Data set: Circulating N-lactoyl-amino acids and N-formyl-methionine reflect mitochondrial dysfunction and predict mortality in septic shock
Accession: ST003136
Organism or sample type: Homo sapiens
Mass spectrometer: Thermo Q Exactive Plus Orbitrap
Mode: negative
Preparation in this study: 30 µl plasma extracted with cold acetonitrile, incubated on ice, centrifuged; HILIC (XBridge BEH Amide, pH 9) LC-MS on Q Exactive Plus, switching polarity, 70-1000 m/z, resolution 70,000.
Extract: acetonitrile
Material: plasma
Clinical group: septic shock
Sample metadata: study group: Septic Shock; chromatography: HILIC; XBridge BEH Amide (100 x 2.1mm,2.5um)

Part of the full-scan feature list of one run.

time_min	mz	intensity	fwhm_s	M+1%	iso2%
5.38	149.045	1.5e7	4	5	-
5.38	158.003	4.2e6	5	4	6
5.38	553.039	3.4e6	5	25	14
5.38	509.049	2.5e6	5	20	11
5.38	155.046	1.5e6	5	-	-
5.40	102.056	3.7e6	6	3	-
5.40	113.024	3.2e6	5	-	-
5.40	180.088	2.3e6	9	-	-
5.40	590.995	1.4e6	5	23	19
5.42	158.989	2.3e7	5	-	-
5.42	139.975	5.1e6	4	4	11
5.42	200.033	2.5e6	5	-	-
5.42	137.996	1.4e6	5	6	-
5.44	142.975	2.5e6	6	6	8
5.48	156.991	3.5e8	13	4	8
5.48	352.945	3.3e7	9	9	19
5.48	254.968	1.8e7	10	7	14
5.48	450.922	1.4e7	7	11	29
5.48	139.975	6.8e6	5	3	8
5.48	548.899	5.0e6	7	12	34
5.48	310.934	4.3e6	12	8	23
5.48	408.911	3.1e6	10	9	29
5.48	114.980	2.9e6	17	-	-
5.48	158.970	2.2e6	17	4	9
5.48	646.876	1.7e6	7	17	36
5.48	294.903	1.5e6	16	5	21
5.50	91.050	1.6e7	5	-	-
5.50	88.040	7.5e6	5	-	-
5.50	137.996	1.5e6	14	-	-
5.50	506.888	1.5e6	9	14	31
5.50	108.013	1.2e6	5	-	-
5.53	91.051	9.8e7	6	0	-
5.53	189.027	6.3e7	6	2	7
5.53	221.064	2.8e7	6	-	-
5.53	186.017	2.8e7	6	5	8
5.53	218.054	2.7e7	6	3	7
5.53	215.044	6.1e6	6	6	9
5.53	384.982	4.6e6	5	-	-
5.53	287.004	2.8e6	5	-	-
5.53	482.958	2.2e6	5	-	-
5.53	381.971	2.1e6	5	-	-
5.53	223.062	2.0e6	6	-	-
5.53	156.996	1.8e6	12	-	-
5.53	417.018	1.3e6	5	-	-
5.53	283.994	1.3e6	5	-	-
5.53	414.008	1.3e6	5	-	-
5.55	88.041	6.5e7	6	3	3
5.55	257.066	6.9e6	6	-	-
5.55	423.993	1.8e6	6	-	-
5.57	88.041	5.7e7	3	4	4
5.57	130.062	2.8e7	5	4	-
5.57	228.039	2.6e7	5	7	7
5.57	260.076	1.4e7	5	5	8
5.57	299.087	6.3e6	5	-	-
5.57	326.016	2.3e6	6	-	-
5.57	91.059	2.2e6	5	-	-
5.57	168.018	2.1e6	6	-	-
5.57	168.078	1.6e6	9	9	-
5.57	231.058	1.3e6	5	-	-
5.59	201.124	2.2e6	5	-	-
5.59	310.126	1.9e6	5	-	-
5.59	271.114	1.5e6	7	-	-
5.61	129.019	1.8e6	6	-	-
5.61	83.025	1.7e6	7	4	19
5.63	165.040	2.4e7	6	5	1
5.63	195.051	1.2e7	7	7	1
5.63	135.030	6.7e6	7	4	-
5.63	173.093	3.8e6	6	8	-
5.63	191.020	2.6e6	7	6	-
5.63	147.030	1.4e6	6	4	-
5.65	229.175	5.5e6	5	8	-
5.65	298.114	3.8e6	5	12	-
5.65	146.082	3.7e6	6	-	-
5.65	152.120	2.0e6	5	-	-
5.65	304.134	1.7e6	5	-	-
5.65	74.025	1.4e6	5	-	-
5.67	118.051	5.8e7	6	5	1
5.67	220.119	8.2e6	6	10	-
5.67	275.065	4.5e6	3	-	-
5.67	145.014	3.4e6	5	-	-
5.67	101.025	2.2e6	8	5	-
5.67	216.028	1.7e6	5	7	-
5.69	200.054	1.9e7	5	-	-
5.69	127.051	5.2e6	7	8	-
5.69	173.053	4.2e6	5	-	-
5.69	259.091	2.4e6	3	-	-
5.69	170.043	2.0e6	6	-	-
5.69	315.041	1.6e6	6	-	-
5.69	179.038	1.5e6	6	-	-
5.71	320.997	7.4e6	7	10	7
5.71	403.000	6.8e6	6	12	-
5.71	209.054	3.1e6	6	-	-
5.71	238.994	2.5e6	5	-	-
5.71	212.065	1.8e6	6	-	-
5.71	282.057	1.6e6	5	-	-
5.73	99.007	8.7e6	6	2	-
5.73	143.021	7.5e6	5	-	-
5.73	127.001	5.1e6	38	-	-
5.73	485.003	4.8e6	7	15	-
5.73	567.006	3.1e6	7	17	12
5.73	649.009	2.3e6	8	-	-
5.73	141.036	1.3e6	5	-	-
5.77	156.028	1.3e7	6	5	-
5.77	158.034	9.8e6	6	-	-
5.77	74.025	4.3e6	6	-	-
5.77	320.034	4.2e6	6	-	-
5.77	402.037	3.9e6	7	14	-
5.77	76.032	3.2e6	6	-	-
5.77	322.041	3.2e6	7	-	-
5.77	404.044	2.9e6	5	13	-
5.77	484.040	2.7e6	5	12	-
5.77	238.031	2.7e6	5	-	-
5.77	486.046	2.1e6	5	-	-
5.77	240.038	1.8e6	6	-	-
5.77	566.043	1.6e6	6	-	-
5.77	568.050	1.2e6	6	-	-
5.78	141.017	9.9e8	37	4	-
5.78	223.020	1.7e8	37	-	-
5.78	797.041	3.6e6	34	-	-
5.78	288.008	2.7e6	36	-	-
5.78	373.010	1.5e6	36	-	-
5.78	305.009	1.4e6	21	-	-
5.80	124.001	3.2e7	37	4	-
5.80	389.031	3.6e6	36	-	-
5.80	370.011	1.9e6	36	-	-
5.82	141.073	2.4e6	7	-	-
5.82	716.042	2.4e6	21	-	-
5.82	206.005	2.2e6	37	-	-
5.82	553.037	1.7e6	34	-	-
5.82	140.999	1.3e6	9	-	-
5.84	291.007	1.9e6	37	-	-
5.84	879.044	1.9e6	34	-	-
5.86	341.108	1.7e6	5	-	-
5.86	401.130	1.3e6	5	-	-
5.90	145.062	4.4e7	6	5	-
5.90	227.065	4.1e7	6	7	-
5.90	309.068	1.3e7	6	10	-
5.90	391.071	1.1e7	6	13	-
5.90	473.074	6.7e6	6	15	-
5.90	555.077	4.2e6	6	19	-
5.90	637.080	2.4e6	6	-	-
5.90	167.044	2.2e6	6	-	-
5.90	127.051	2.0e6	6	-	-
5.90	249.047	1.9e6	6	-	-
5.90	719.083	1.7e6	6	17	-
5.90	413.053	1.5e6	6	-	-
5.90	331.050	1.5e6	6	-	-
5.90	313.113	1.4e6	3	-	-
5.92	140.960	2.5e6	3	-	-
5.92	141.072	2.4e6	10	-	-
5.94	154.062	6.4e6	7	6	-
5.94	236.065	3.9e6	7	7	-
5.98	99.007	1.1e7	6	-	-
5.98	189.048	9.1e6	6	-	-
5.98	141.011	6.3e6	16	4	-
5.98	186.038	5.4e6	7	-	-
5.98	107.045	4.9e6	7	-	-
5.98	104.035	3.1e6	7	-	-
5.98	353.054	1.8e6	7	-	-
5.98	271.052	1.6e6	7	-	-
5.98	435.057	1.2e6	6	-	-
5.99	131.046	4.1e6	6	-	-
5.99	213.049	3.4e6	7	-	-
6.05	215.067	2.3e6	5	-	-
6.05	193.035	1.4e6	5	-	-
6.09	168.078	2.8e6	6	-	-
6.09	250.081	2.4e6	7	11	-
6.11	140.999	1.3e6	13	-	-
6.13	140.962	2.5e6	14	-	-
6.15	99.007	1.5e7	13	-	-
6.15	141.021	5.2e6	37	18	-
6.17	387.026	1.5e8	34	-	-
6.17	181.009	2.2e7	38	5	-
6.17	345.015	1.6e7	34	9	-
6.17	263.012	1.4e7	36	7	2
6.17	427.018	9.7e6	34	-	-
6.17	141.023	7.1e6	37	-	-
6.17	410.987	5.8e6	34	12	-
6.17	615.995	2.0e6	11	-	-
6.17	305.041	1.6e6	37	-	-
6.17	658.000	1.2e6	13	-	-
6.19	224.023	1.1e7	37	20	-
6.19	143.021	8.0e6	10	-	-
6.19	492.990	6.1e6	33	12	4
6.19	141.012	5.3e6	13	-	-
6.19	738.999	5.0e6	11	19	5
6.19	140.960	2.6e6	9	-	-
6.19	141.072	2.5e6	5	-	-
6.19	591.025	1.5e6	14	-	-
6.19	709.978	1.4e6	10	48	-
6.21	574.993	7.6e6	34	17	4
6.21	141.026	1.5e6	37	-	-
6.21	627.975	1.3e6	14	-	-
6.22	305.023	2.3e8	36	9	2
6.22	469.029	8.3e7	34	13	3
6.22	551.032	4.5e7	34	15	-
6.22	633.035	2.1e7	34	20	5
6.22	388.030	1.7e7	34	-	-
6.22	715.038	1.2e7	34	-	-
6.22	656.996	7.0e6	13	-	-
